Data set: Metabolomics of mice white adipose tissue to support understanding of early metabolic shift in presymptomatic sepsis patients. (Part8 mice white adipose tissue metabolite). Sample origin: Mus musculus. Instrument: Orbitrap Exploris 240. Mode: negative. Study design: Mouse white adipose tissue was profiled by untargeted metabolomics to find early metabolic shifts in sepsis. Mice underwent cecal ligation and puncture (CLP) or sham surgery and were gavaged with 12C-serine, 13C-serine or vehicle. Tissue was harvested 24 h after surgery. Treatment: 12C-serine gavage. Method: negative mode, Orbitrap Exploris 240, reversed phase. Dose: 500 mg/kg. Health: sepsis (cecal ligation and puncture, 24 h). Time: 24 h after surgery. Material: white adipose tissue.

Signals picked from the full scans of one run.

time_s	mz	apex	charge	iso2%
252	309.856	4.7e4	-	-
252	161.894	4.4e4	-	-
252	461.795	3.9e4	1	-
253	248.904	1.2e5	-	-
253	293.885	1.1e5	-	-
253	303.913	1.0e5	-	-
253	352.853	9.5e4	-	-
253	226.900	8.4e4	-	-
253	498.785	8.2e4	1	52
253	463.793	5.2e4	1	-
253	136.902	4.6e4	-	-
253	455.758	3.1e4	1	-
253	181.907	2.7e4	-	-
256	160.893	7.5e4	-	-
257	232.930	1.0e5	-	-
257	234.927	7.2e4	-	-
257	255.936	3.6e4	-	-
257	380.886	3.2e4	-	-
259	117.019	9.7e4	-	-
259	261.942	3.4e4	-	-
259	334.838	3.4e4	1	48
259	251.913	3.3e4	-	-
259	241.884	2.9e4	-	-
262	253.965	4.0e4	-	-
263	137.036	1.3e5	-	-
264	455.787	4.2e4	-	-
264	509.797	2.9e4	-	-
264	102.934	7.6e4	-	-
269	361.963	6.7e4	-	-
269	363.959	4.1e4	-	-
270	225.909	4.2e4	-	-
271	611.145	1.3e5	-	-
271	193.944	1.1e5	-	-
271	219.009	7.3e4	-	-
271	203.973	6.8e4	-	-
271	250.911	6.2e4	-	-
271	231.899	5.4e4	-	-
271	260.940	4.8e4	-	-
271	305.921	4.5e4	-	-
271	315.950	3.3e4	-	-
271	287.916	3.0e4	-	-
272	191.020	4.3e4	-	-
274	248.925	1.0e5	-	-
274	250.922	8.0e4	-	-
274	228.960	3.3e4	-	-
275	133.907	8.7e4	-	-
276	367.927	1.3e5	-	-
276	377.956	1.2e5	-	-
276	387.985	1.1e5	-	-
279	195.811	1.0e5	-	-
279	285.853	5.2e4	-	-
282	216.872	3.7e4	-	-
284	274.960	3.1e4	-	-
284	238.858	6.1e4	-	-
288	257.819	8.9e4	-	-
288	259.816	3.8e4	-	-
288	277.877	2.7e4	-	-
291	235.943	3.0e4	-	-
291	218.868	2.7e4	-	-
293	275.880	6.3e4	-	-
294	133.907	9.4e4	-	-
296	119.908	4.3e4	-	-
296	203.844	3.9e4	-	-
297	229.902	5.6e4	-	-
297	255.822	9.0e4	-	-
299	216.871	2.8e4	-	-
299	305.860	2.6e4	-	-
300	257.914	8.1e4	-	-
300	599.717	2.7e4	-	-
301	138.860	3.0e4	-	-
304	393.935	1.3e5	-	-
304	381.066	9.6e4	-	-
304	403.964	5.8e4	-	-
304	325.107	4.7e4	-	-
304	214.880	2.8e4	-	-
306	93.909	3.2e4	-	-
306	133.907	1.1e5	-	-
308	533.774	5.2e4	-	-
308	453.786	8.6e4	-	-
308	246.965	4.2e4	-	-
309	173.926	8.6e4	-	-
310	223.839	3.7e4	-	-
311	184.856	2.8e4	-	-
313	484.789	5.4e4	-	-
313	178.880	4.6e4	-	-
313	340.836	3.6e4	-	-
313	262.858	2.9e4	-	-
313	247.885	2.7e4	-	-
313	328.828	7.3e4	1	41
313	340.854	4.1e4	-	-
313	408.789	3.7e4	-	-
314	554.720	6.1e4	1	-
314	210.885	4.7e4	-	-
315	197.890	1.0e5	-	-
315	258.916	6.7e4	-	-
315	285.909	4.4e4	-	-
315	191.932	2.8e4	-	-
316	724.703	3.2e4	-	-
316	216.870	3.6e4	-	-
316	227.902	3.5e4	-	-
316	654.720	3.1e4	-	-
316	128.871	2.9e4	-	-
317	338.859	1.3e5	-	-
317	494.790	9.9e4	-	-
317	349.836	5.0e4	-	-
317	657.717	3.3e4	1	-
318	150.876	3.8e4	-	-
318	534.780	2.8e4	-	-
318	267.848	4.4e4	-	-
319	169.925	5.6e4	-	-
319	324.835	3.1e4	-	-
319	252.830	3.1e4	-	-
319	280.869	2.9e4	-	-
320	102.934	7.4e4	-	-
320	521.774	5.6e4	-	-
320	318.798	4.4e4	-	-
320	556.719	4.2e4	-	-
320	325.833	3.1e4	-	-
320	283.068	1.4e5	-	-
320	203.906	6.0e4	-	-
321	133.907	1.2e5	-	-
321	279.905	6.4e4	-	-
321	289.934	6.1e4	-	-
321	234.924	5.6e4	-	-
321	216.871	3.6e4	-	-
322	185.884	4.4e4	-	-
322	265.877	3.2e4	-	-
323	316.801	6.2e4	-	-
323	212.882	4.3e4	-	-
323	420.841	3.1e4	-	-
323	193.877	8.3e4	-	-
323	482.790	7.8e4	-	-
323	297.827	6.1e4	-	-
323	298.835	4.1e4	-	-
323	100.953	2.8e4	-	-
323	210.867	2.7e4	-	-
324	320.886	7.9e4	-	-
324	335.862	5.9e4	-	-
324	466.817	3.9e4	-	-
325	224.895	6.3e4	-	-
325	404.846	4.5e4	-	-
325	495.791	2.7e4	-	-
325	476.776	5.7e4	-	-
325	472.834	3.6e4	-	-
325	154.974	2.6e4	-	-
326	265.851	7.6e4	-	-
326	242.852	3.5e4	-	-
326	388.874	2.8e4	-	-
327	231.871	1.2e5	-	-
327	157.899	6.0e4	-	-
327	235.858	3.1e4	-	-
328	228.846	1.1e5	-	-
328	144.923	9.8e4	-	-
328	122.894	6.1e4	-	-
328	240.872	5.4e4	-	-
328	185.875	5.0e4	-	-
328	159.897	3.8e4	-	-
328	173.876	3.2e4	-	-
328	215.905	3.1e4	-	-
328	201.889	1.5e5	-	-
328	197.808	1.3e5	-	-
328	148.879	1.1e5	-	-
328	165.844	1.0e5	-	-
328	213.915	9.9e4	-	-
328	123.878	9.7e4	-	-
328	203.886	7.8e4	-	-
328	283.856	7.8e4	-	-
328	230.843	6.8e4	-	-
328	199.805	5.5e4	-	-
328	119.908	5.4e4	-	-
328	233.861	4.7e4	-	-
328	375.843	4.0e4	-	-
328	232.859	3.2e4	-	-
329	170.833	1.3e5	-	-
329	168.836	8.8e4	-	-
329	172.830	8.3e4	-	-
330	210.950	4.8e4	-	-
330	298.984	1.4e5	-	-
330	429.977	1.1e5	-	-
330	766.040	1.1e5	-	-
330	473.988	8.3e4	-	-
330	341.042	4.8e4	-	-
330	465.983	4.6e4	-	-
330	199.007	4.1e4	-	-
330	621.914	4.1e4	-	-
330	464.984	3.1e4	-	-
330	324.006	3.0e4	-	-
331	240.109	1.4e5	-	-
331	255.045	1.4e5	-	-
331	185.947	1.3e5	-	-
331	157.931	1.3e5	-	-
331	143.952	1.2e5	-	-
331	316.057	1.1e5	-	-
331	306.028	9.4e4	-	-
331	299.919	9.4e4	-	-
331	175.942	8.9e4	-	-
331	203.082	7.4e4	-	-
331	186.934	7.1e4	-	-
331	346.007	6.7e4	-	-
331	141.936	6.2e4	-	-
